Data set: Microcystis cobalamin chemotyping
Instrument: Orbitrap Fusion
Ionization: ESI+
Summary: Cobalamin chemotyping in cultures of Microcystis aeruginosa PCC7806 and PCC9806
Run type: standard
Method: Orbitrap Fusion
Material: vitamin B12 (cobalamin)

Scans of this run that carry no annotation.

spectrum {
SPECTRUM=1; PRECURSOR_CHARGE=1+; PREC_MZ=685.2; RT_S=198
Mass, rel_int
360.0, 100
359.0, 98
430.1, 73
91.1, 60
239.1, 46
356.1, 45
355.1, 44
429.1, 41
225.0, 30
167.1, 26
240.1, 21
299.1, 20
73.0, 17
285.0, 16
300.1, 13
286.0, 11
221.1, 10
226.0, 9
168.1, 8
149.0, 8
342.0, 6
420.0, 6
476.0, 5
374.1, 5
222.1, 5
295.1, 5
223.1, 5
416.0, 4
296.1, 4
341.0, 4
419.0, 4
534.3, 4
373.1, 4
296.9, 4
82.8, 3
100.7, 3
}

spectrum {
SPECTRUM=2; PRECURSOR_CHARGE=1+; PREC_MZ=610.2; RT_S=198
Mass, rel_int
355.1, 100
239.1, 33
299.1, 29
285.0, 25
91.1, 16
167.1, 14
419.0, 10
415.0, 8
373.1, 8
73.0, 7
489.1, 6
149.0, 5
221.1, 5
208.9, 5
254.9, 4
303.0, 4
462.1, 4
254.1, 3
62.5, 3
68.0, 3
167.1, 3
201.9, 3
75.4, 3
65.8, 3
57.2, 3
50.3, 3
}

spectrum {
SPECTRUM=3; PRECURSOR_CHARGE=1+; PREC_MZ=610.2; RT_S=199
Mass, rel_int
355.1, 100
299.1, 33
239.1, 32
285.0, 20
91.1, 19
335.4, 10
167.1, 10
419.0, 9
373.1, 8
415.0, 7
149.0, 6
73.0, 6
221.1, 5
335.4, 5
345.0, 5
271.7, 4
424.2, 4
93.5, 3
305.4, 3
111.8, 3
100.5, 3
66.6, 3
124.5, 3
91.8, 3
60.6, 3
65.8, 2
}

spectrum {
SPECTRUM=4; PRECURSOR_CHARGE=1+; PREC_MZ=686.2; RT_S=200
Mass, rel_int
361.0, 100
359.0, 79
431.1, 67
91.1, 51
239.1, 49
355.1, 49
357.1, 43
360.0, 41
167.1, 31
429.1, 27
299.1, 25
73.0, 23
225.0, 22
430.1, 20
356.1, 19
301.1, 15
221.1, 14
240.1, 14
285.0, 14
241.1, 14
227.0, 13
223.1, 12
421.0, 11
149.0, 11
300.1, 8
93.1, 8
343.0, 6
169.1, 6
168.1, 5
416.9, 5
226.0, 5
63.6, 5
116.6, 4
161.0, 4
92.1, 4
89.9, 4
}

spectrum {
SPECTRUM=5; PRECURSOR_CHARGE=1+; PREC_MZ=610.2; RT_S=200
Mass, rel_int
355.1, 100
239.1, 28
299.1, 24
285.0, 20
91.1, 18
335.4, 10
373.1, 9
167.1, 9
419.0, 8
335.4, 7
73.0, 7
415.0, 6
221.1, 5
424.3, 4
224.7, 4
180.5, 4
355.5, 3
403.0, 3
315.6, 3
161.7, 3
61.9, 3
335.5, 3
80.5, 3
269.4, 3
181.5, 3
52.9, 3
58.1, 3
190.2, 3
110.4, 3
50.5, 2
}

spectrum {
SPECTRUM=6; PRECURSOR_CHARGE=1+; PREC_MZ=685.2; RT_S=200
Mass, rel_int
360.0, 100
359.0, 97
430.1, 70
356.1, 44
239.1, 44
91.1, 43
355.1, 40
429.1, 40
225.0, 33
167.1, 25
240.1, 20
299.1, 19
73.0, 17
285.0, 17
226.0, 13
335.4, 13
300.1, 13
286.0, 10
420.0, 9
341.0, 8
149.0, 8
221.1, 8
342.0, 6
295.1, 6
223.1, 5
168.1, 5
419.0, 4
424.3, 4
296.1, 4
359.0, 4
463.9, 4
271.8, 3
343.0, 3
90.1, 3
446.3, 3
113.2, 3
}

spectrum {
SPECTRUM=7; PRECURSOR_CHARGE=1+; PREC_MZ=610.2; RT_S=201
Mass, rel_int
355.1, 100
239.1, 30
299.1, 26
285.0, 18
91.1, 15
167.1, 13
335.4, 9
415.0, 8
373.1, 8
419.0, 7
345.0, 6
221.1, 6
73.0, 5
149.0, 4
303.0, 4
114.9, 3
82.2, 3
58.8, 3
79.0, 3
117.8, 3
149.6, 3
127.0, 3
74.0, 2
55.7, 2
50.6, 2
}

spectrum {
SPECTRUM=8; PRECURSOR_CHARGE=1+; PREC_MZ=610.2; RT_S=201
Mass, rel_int
355.1, 100
239.1, 30
299.1, 28
285.0, 20
91.1, 16
335.4, 11
419.0, 10
167.1, 8
73.0, 8
221.1, 6
355.1, 5
335.4, 5
371.1, 4
345.0, 4
373.1, 4
424.3, 4
335.2, 3
186.6, 3
192.1, 3
159.4, 3
190.0, 3
173.2, 3
79.9, 3
81.9, 3
84.1, 3
88.7, 3
69.3, 2
}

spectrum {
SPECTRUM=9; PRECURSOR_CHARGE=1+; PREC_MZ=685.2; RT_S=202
Mass, rel_int
359.0, 100
360.0, 97
430.1, 73
91.1, 52
356.1, 47
239.1, 41
429.1, 39
355.1, 37
225.0, 30
167.1, 26
299.1, 23
240.1, 21
300.1, 18
285.0, 15
73.0, 15
420.0, 11
226.0, 11
286.0, 10
335.4, 10
221.1, 9
149.0, 8
168.1, 7
360.0, 7
341.0, 6
419.0, 6
222.1, 6
295.1, 6
342.0, 5
374.1, 5
223.1, 5
476.0, 5
227.0, 5
685.2, 4
224.1, 4
293.3, 3
152.7, 3
}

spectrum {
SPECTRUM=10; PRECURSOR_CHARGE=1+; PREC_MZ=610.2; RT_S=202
Mass, rel_int
355.1, 100
239.1, 31
299.1, 25
285.0, 19
91.1, 18
335.4, 11
373.1, 10
415.0, 9
73.0, 7
335.4, 7
419.0, 6
167.1, 6
221.1, 6
281.1, 5
82.9, 4
375.3, 4
187.6, 4
137.4, 3
265.3, 3
278.8, 3
389.8, 3
152.9, 3
93.6, 3
82.5, 3
64.0, 3
54.7, 2
}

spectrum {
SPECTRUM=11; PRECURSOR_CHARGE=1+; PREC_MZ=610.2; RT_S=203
Mass, rel_int
355.1, 100
239.1, 32
299.1, 30
285.0, 23
91.1, 19
335.4, 17
419.0, 13
167.1, 12
415.0, 11
73.0, 6
221.1, 6
345.0, 5
373.1, 5
303.0, 5
82.9, 4
113.5, 4
551.7, 4
294.6, 4
114.5, 3
281.1, 3
124.1, 3
140.4, 3
162.7, 3
87.9, 3
}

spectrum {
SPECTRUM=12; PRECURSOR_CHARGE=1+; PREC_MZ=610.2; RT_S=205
Mass, rel_int
355.1, 100
239.1, 32
299.1, 25
285.0, 23
91.1, 15
335.4, 9
415.0, 8
373.1, 8
167.1, 8
419.0, 7
73.0, 7
221.1, 6
345.0, 4
82.9, 4
63.4, 3
87.7, 3
151.3, 3
85.0, 3
73.0, 3
69.0, 3
65.0, 3
53.0, 2
}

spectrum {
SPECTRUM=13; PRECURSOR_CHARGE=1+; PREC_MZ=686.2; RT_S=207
Mass, rel_int
361.0, 100
359.0, 93
431.1, 78
91.1, 64
357.1, 63
355.1, 53
360.0, 51
239.1, 46
429.1, 41
430.1, 32
225.0, 31
167.1, 29
356.1, 26
299.1, 26
73.0, 24
241.1, 22
285.0, 21
335.4, 17
240.1, 13
149.0, 13
300.1, 11
301.1, 11
226.0, 10
223.1, 10
421.0, 10
221.1, 9
341.0, 7
335.4, 7
414.7, 6
563.9, 6
196.0, 5
397.2, 5
143.4, 5
115.7, 5
57.7, 5
127.6, 5
}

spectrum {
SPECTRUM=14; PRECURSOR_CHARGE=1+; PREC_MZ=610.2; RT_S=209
Mass, rel_int
355.1, 100
239.1, 34
299.1, 26
285.0, 22
91.1, 17
167.1, 13
335.4, 10
73.0, 10
373.1, 9
415.0, 9
419.0, 7
221.1, 7
335.4, 6
335.5, 5
449.6, 4
272.8, 3
92.1, 3
243.2, 3
151.1, 3
309.3, 3
171.3, 3
82.9, 3
180.4, 3
83.2, 3
184.0, 3
92.3, 3
65.5, 3
152.3, 3
119.3, 3
58.4, 3
60.4, 3
50.1, 3
}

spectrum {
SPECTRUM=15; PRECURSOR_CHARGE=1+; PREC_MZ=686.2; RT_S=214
Mass, rel_int
361.0, 100
359.0, 85
431.1, 79
91.1, 58
355.1, 55
357.1, 51
239.1, 49
360.0, 48
429.1, 35
167.1, 35
430.1, 35
225.0, 32
73.0, 29
299.1, 25
241.1, 21
356.1, 21
285.0, 17
227.0, 11
301.1, 11
287.0, 11
226.0, 10
421.0, 10
300.1, 10
240.1, 10
223.1, 9
221.1, 8
223.1, 8
149.0, 8
286.0, 7
91.8, 6
286.5, 6
584.5, 5
140.8, 5
341.0, 5
163.4, 5
491.1, 5
}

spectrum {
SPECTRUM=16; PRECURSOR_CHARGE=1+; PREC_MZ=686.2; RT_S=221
Mass, rel_int
361.0, 100
359.0, 91
431.1, 65
91.1, 58
239.1, 47
360.0, 46
355.1, 44
357.1, 41
430.1, 34
225.0, 33
167.1, 30
429.1, 29
356.1, 28
73.0, 23
299.1, 17
285.0, 16
301.1, 16
241.1, 16
240.1, 16
223.1, 12
227.0, 12
149.0, 10
287.0, 8
341.0, 8
421.0, 7
221.1, 7
373.1, 6
458.9, 6
287.1, 5
643.9, 5
640.2, 5
138.6, 5
104.8, 5
74.2, 5
151.9, 5
73.0, 4
}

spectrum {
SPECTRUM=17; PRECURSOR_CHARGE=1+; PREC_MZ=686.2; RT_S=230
Mass, rel_int
361.0, 100
359.0, 83
431.1, 79
91.1, 65
355.1, 50
360.0, 48
357.1, 47
429.1, 43
239.1, 38
225.0, 36
430.1, 33
167.1, 30
299.1, 28
356.1, 23
241.1, 23
73.0, 23
301.1, 16
221.1, 15
240.1, 14
285.0, 14
341.0, 11
287.0, 11
149.0, 11
226.0, 10
227.0, 9
223.1, 9
169.1, 7
300.1, 7
286.0, 7
299.7, 6
469.5, 6
89.1, 5
114.7, 5
113.3, 5
53.7, 5
66.2, 4
}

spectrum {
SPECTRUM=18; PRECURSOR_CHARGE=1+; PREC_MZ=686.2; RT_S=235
Mass, rel_int
361.0, 100
359.0, 99
431.1, 76
91.1, 68
355.1, 56
239.1, 54
357.1, 48
360.0, 47
429.1, 42
225.0, 35
167.1, 34
73.0, 27
430.1, 25
356.1, 24
241.1, 23
299.1, 23
240.1, 18
301.1, 16
285.0, 16
227.0, 13
343.0, 10
226.0, 10
421.0, 9
342.0, 9
341.0, 9
300.1, 8
223.1, 7
169.1, 7
286.0, 7
373.1, 7
177.5, 7
149.0, 6
486.1, 6
451.3, 6
153.1, 5
156.2, 5
}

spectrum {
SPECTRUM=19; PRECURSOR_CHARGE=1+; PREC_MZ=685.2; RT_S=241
Mass, rel_int
360.0, 100
359.0, 86
430.1, 80
91.1, 56
239.1, 48
356.1, 48
355.1, 45
429.1, 41
167.1, 31
225.0, 28
240.1, 27
299.1, 23
73.0, 21
285.0, 18
300.1, 14
226.0, 13
335.5, 10
342.0, 10
286.0, 9
420.0, 9
221.1, 8
149.0, 7
341.0, 7
419.0, 6
295.1, 6
335.5, 6
223.1, 5
424.4, 4
271.8, 4
374.1, 4
224.7, 4
431.1, 4
227.0, 4
168.1, 4
74.1, 4
127.6, 4
}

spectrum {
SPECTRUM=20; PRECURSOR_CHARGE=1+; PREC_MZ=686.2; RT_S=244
Mass, rel_int
361.0, 100
359.0, 74
91.1, 64
431.1, 58
355.1, 53
239.1, 50
357.1, 41
360.0, 41
430.1, 31
429.1, 30
167.1, 28
225.0, 28
356.1, 21
299.1, 20
240.1, 18
241.1, 17
301.1, 16
73.0, 16
287.0, 11
226.0, 11
300.1, 10
227.0, 10
341.0, 9
285.0, 8
225.1, 6
347.0, 6
375.1, 6
168.1, 5
169.1, 5
160.3, 5
221.1, 5
75.6, 4
103.2, 4
77.6, 4
100.3, 4
60.9, 4
}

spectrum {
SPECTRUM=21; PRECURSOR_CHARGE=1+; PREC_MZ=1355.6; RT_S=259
Mass, rel_int
1209.5, 100
1355.6, 99
912.4, 63
1124.5, 61
997.5, 59
1015.5, 22
930.5, 21
1270.5, 14
992.4, 14
1077.4, 13
335.5, 5
746.2, 4
970.5, 3
938.4, 2
335.5, 2
1161.5, 2
1095.4, 2
979.5, 2
1150.5, 2
}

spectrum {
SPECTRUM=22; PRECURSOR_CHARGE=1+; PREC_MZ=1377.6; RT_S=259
Mass, rel_int
1377.6, 100
1015.5, 67
930.5, 53
1292.5, 21
752.0, 6
423.3, 5
355.6, 5
213.0, 4
}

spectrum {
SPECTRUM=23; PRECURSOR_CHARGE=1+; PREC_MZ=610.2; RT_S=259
Mass, rel_int
355.1, 100
239.1, 26
299.1, 22
91.1, 21
610.3, 18
285.0, 17
167.1, 10
419.0, 9
373.1, 6
225.0, 5
345.0, 4
79.0, 4
121.4, 4
64.4, 3
94.1, 3
105.9, 3
73.0, 3
91.1, 3
}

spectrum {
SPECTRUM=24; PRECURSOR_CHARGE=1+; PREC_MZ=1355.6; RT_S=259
Mass, rel_int
1355.6, 100
1209.5, 92
1124.5, 50
997.5, 50
912.4, 45
1015.5, 20
930.5, 19
1270.5, 11
992.4, 11
1077.4, 9
1209.2, 3
938.4, 3
912.6, 3
970.5, 3
894.4, 2
724.7, 2
}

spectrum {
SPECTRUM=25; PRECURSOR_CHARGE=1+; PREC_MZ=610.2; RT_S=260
Mass, rel_int
355.1, 100
239.1, 31
299.1, 20
91.1, 18
167.1, 15
285.0, 14
610.3, 10
73.0, 9
373.1, 9
335.5, 8
221.1, 7
419.0, 6
271.8, 5
415.0, 5
553.9, 5
401.0, 4
125.4, 4
82.9, 4
188.7, 4
335.6, 4
251.4, 4
249.8, 3
117.7, 3
89.0, 3
248.7, 3
72.9, 3
86.2, 3
89.7, 3
}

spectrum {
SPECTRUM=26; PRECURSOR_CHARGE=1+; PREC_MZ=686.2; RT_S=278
Mass, rel_int
361.0, 100
359.0, 81
431.1, 63
91.1, 62
357.1, 53
355.1, 45
360.0, 45
239.1, 43
167.1, 29
430.1, 29
299.1, 29
429.1, 29
225.0, 27
73.0, 22
240.1, 19
356.1, 17
285.0, 16
241.1, 15
149.0, 12
300.1, 11
421.0, 10
301.1, 10
341.0, 10
227.0, 10
223.1, 10
287.0, 9
226.0, 9
364.2, 8
295.1, 8
375.1, 8
343.0, 8
655.3, 7
562.8, 7
100.1, 6
225.1, 6
221.1, 6
}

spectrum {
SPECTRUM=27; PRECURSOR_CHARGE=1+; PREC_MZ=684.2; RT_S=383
Mass, rel_int
359.0, 100
429.1, 57
355.1, 44
239.1, 33
91.1, 25
225.0, 21
167.1, 16
299.1, 16
285.0, 14
73.0, 12
419.0, 8
341.0, 7
149.0, 6
221.1, 6
335.5, 5
223.1, 4
373.1, 4
295.1, 3
489.1, 3
429.0, 3
415.0, 3
424.5, 3
335.6, 3
382.0, 2
313.1, 2
281.1, 2
447.1, 2
475.0, 2
}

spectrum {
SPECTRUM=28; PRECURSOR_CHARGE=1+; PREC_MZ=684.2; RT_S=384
Mass, rel_int
359.0, 100
429.1, 67
355.1, 53
239.1, 40
91.1, 29
225.0, 23
167.1, 20
299.1, 19
73.0, 14
285.0, 12
221.1, 9
341.0, 8
149.0, 6
419.0, 5
335.6, 5
223.1, 4
295.1, 4
373.1, 4
401.0, 3
489.1, 3
281.1, 3
447.1, 2
424.5, 2
343.0, 2
269.0, 2
202.7, 2
}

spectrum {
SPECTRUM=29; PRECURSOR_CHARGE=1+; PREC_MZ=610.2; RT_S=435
Mass, rel_int
355.1, 100
239.1, 29
299.1, 25
285.0, 24
91.1, 16
167.1, 12
221.1, 9
419.0, 9
415.0, 8
373.1, 8
73.0, 6
335.5, 6
335.6, 5
424.5, 5
149.0, 4
269.0, 3
345.0, 3
167.0, 3
379.3, 3
82.9, 2
497.4, 2
100.0, 2
262.2, 2
274.0, 2
86.8, 2
190.2, 2
92.0, 2
63.5, 2
72.9, 2
}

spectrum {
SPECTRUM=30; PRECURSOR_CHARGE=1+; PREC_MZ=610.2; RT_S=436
Mass, rel_int
355.1, 100
239.1, 31
299.1, 27
285.0, 21
91.1, 19
415.0, 10
167.1, 8
221.1, 7
419.0, 7
373.1, 6
73.0, 5
345.0, 4
371.1, 3
91.8, 3
610.2, 3
373.5, 2
489.1, 2
125.7, 2
166.3, 2
}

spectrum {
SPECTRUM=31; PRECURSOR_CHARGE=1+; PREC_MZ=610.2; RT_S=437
Mass, rel_int
355.1, 100
299.1, 31
239.1, 30
285.0, 23
91.1, 16
373.1, 10
167.1, 9
73.0, 7
415.0, 7
221.1, 7
419.0, 6
345.0, 4
149.0, 4
371.1, 4
225.0, 2
239.1, 2
}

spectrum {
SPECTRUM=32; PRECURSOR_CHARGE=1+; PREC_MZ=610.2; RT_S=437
Mass, rel_int
355.1, 100
239.1, 33
299.1, 28
285.0, 22
91.1, 18
167.1, 11
73.0, 8
419.0, 8
373.1, 8
415.0, 6
221.1, 5
345.0, 4
149.0, 4
225.0, 3
371.1, 3
489.1, 2
}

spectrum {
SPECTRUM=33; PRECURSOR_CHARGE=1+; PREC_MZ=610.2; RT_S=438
Mass, rel_int
355.1, 100
239.1, 31
299.1, 24
285.0, 20
91.1, 17
167.1, 11
373.1, 8
419.0, 8
415.0, 7
73.0, 6
221.1, 6
149.0, 4
345.0, 4
610.2, 2
225.0, 2
281.1, 2
303.0, 2
269.0, 2
}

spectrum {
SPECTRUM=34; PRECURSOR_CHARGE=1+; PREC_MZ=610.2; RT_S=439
Mass, rel_int
355.1, 100
239.1, 31
299.1, 26
285.0, 22
91.1, 18
167.1, 11
419.0, 9
415.0, 7
73.0, 7
373.1, 7
221.1, 5
345.0, 4
149.0, 3
401.0, 2
269.0, 2
}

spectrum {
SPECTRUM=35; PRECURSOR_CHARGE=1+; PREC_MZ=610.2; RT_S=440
Mass, rel_int
355.1, 100
239.1, 32
299.1, 27
285.0, 21
91.1, 17
167.1, 11
373.1, 8
419.0, 8
73.0, 8
415.0, 8
221.1, 7
345.0, 4
149.0, 4
489.1, 2
371.1, 2
269.0, 2
281.1, 2
610.2, 2
}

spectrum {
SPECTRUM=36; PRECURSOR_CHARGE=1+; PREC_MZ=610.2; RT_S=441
Mass, rel_int
355.1, 100
239.1, 29
299.1, 27
285.0, 21
91.1, 18
167.1, 12
419.0, 8
373.1, 8
415.0, 7
73.0, 7
221.1, 6
149.0, 4
345.0, 4
371.1, 2
489.1, 2
610.2, 2
269.0, 2
281.1, 2
401.0, 2
}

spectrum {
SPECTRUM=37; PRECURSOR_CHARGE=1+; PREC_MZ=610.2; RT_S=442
Mass, rel_int
355.1, 100
239.1, 34
299.1, 28
285.0, 22
91.1, 19
167.1, 11
419.0, 8
73.0, 8
415.0, 7
373.1, 7
221.1, 6
345.0, 4
149.0, 4
281.1, 2
401.0, 2
114.1, 2
371.1, 2
489.1, 2
610.2, 2
}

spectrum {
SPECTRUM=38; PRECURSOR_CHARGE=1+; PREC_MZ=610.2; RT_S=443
Mass, rel_int
355.1, 100
239.1, 31
299.1, 28
285.0, 23
91.1, 18
167.1, 11
419.0, 8
73.0, 8
415.0, 8
373.1, 7
221.1, 6
149.0, 3
345.0, 3
371.1, 3
225.0, 2
401.0, 2
489.1, 2
281.1, 2
269.0, 2
}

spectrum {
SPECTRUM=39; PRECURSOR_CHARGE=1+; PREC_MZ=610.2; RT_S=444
Mass, rel_int
355.1, 100
239.1, 31
299.1, 27
285.0, 22
91.1, 17
167.1, 11
73.0, 8
419.0, 8
415.0, 7
373.1, 7
221.1, 6
345.0, 4
149.0, 3
371.1, 3
281.0, 2
269.0, 2
225.0, 2
401.0, 2
}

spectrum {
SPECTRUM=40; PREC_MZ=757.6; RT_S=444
Mass, rel_int
184.1, 100
185.1, 12
757.6, 11
746.3, 2
}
